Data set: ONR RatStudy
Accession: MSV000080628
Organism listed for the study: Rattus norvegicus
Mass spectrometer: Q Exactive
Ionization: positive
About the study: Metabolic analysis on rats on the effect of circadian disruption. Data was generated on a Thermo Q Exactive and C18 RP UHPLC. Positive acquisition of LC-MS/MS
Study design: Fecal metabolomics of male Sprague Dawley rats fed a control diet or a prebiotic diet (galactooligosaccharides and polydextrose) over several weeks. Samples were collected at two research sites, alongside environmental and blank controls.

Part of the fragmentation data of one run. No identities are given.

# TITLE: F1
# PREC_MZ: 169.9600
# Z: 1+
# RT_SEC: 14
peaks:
100.0244=0.106  107.9599=1.000
108.9611=0.170  110.0087=0.079
128.0193=0.665  129.0203=0.138
130.0167=0.166  146.0299=0.130
151.9497=0.121  169.9603=0.096
END

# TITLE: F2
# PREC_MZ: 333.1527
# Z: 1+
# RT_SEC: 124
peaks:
84.0581=0.031  149.0596=0.156
305.0592=0.042  333.1520=1.000
END

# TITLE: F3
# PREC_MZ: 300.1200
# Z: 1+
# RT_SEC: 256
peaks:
236.9205=0.045  268.0965=1.000
269.0994=0.177  286.1067=0.385
287.1104=0.079
END

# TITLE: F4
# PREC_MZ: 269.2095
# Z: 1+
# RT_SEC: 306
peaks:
55.0547=0.092  56.9741=0.073
69.0701=0.110  71.0857=0.163
81.0700=0.181  83.0497=0.088
83.0856=0.127  90.9768=0.120
95.0855=0.170  109.1014=0.163
133.1014=0.099  136.0619=0.147
173.0954=0.091  269.2091=1.000
END

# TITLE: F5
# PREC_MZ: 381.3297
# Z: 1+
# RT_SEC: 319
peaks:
90.9766=0.139  97.0142=0.038
107.9663=0.033  129.0480=0.138
145.0426=0.138  155.1424=0.057
185.1538=0.147  249.2448=0.031
290.9163=0.031  365.3004=0.054
381.3298=1.000
END

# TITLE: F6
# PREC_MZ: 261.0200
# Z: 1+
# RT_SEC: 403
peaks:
152.9846=0.157  170.9952=0.195
176.0004=0.522  194.0112=1.000
195.0147=0.073  214.9857=0.059
219.9906=0.070  238.0004=0.206
END

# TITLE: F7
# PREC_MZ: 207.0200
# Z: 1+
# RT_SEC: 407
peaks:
73.0651=0.220  115.9641=1.000
124.0870=0.047  133.9745=0.287
149.0708=0.068  156.9906=0.054
165.1136=0.168  165.9911=0.156
166.0977=0.070  184.0018=0.161
END

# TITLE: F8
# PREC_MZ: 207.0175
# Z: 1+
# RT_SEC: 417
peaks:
73.0651=0.185  115.9641=1.000
133.9746=0.297  149.0709=0.052
156.9911=0.083  165.1139=0.108
165.9911=0.107  166.0974=0.057
184.0016=0.164
END

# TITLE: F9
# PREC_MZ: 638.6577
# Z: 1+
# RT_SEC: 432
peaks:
309.3258=0.434  310.3090=1.000
311.3132=0.202  327.3366=0.281
328.3410=0.078  593.6006=0.132
594.6015=0.071
END

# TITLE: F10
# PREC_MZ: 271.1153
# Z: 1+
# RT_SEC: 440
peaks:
57.0699=0.045  148.9957=0.060
195.2338=0.068  271.1144=1.000
END
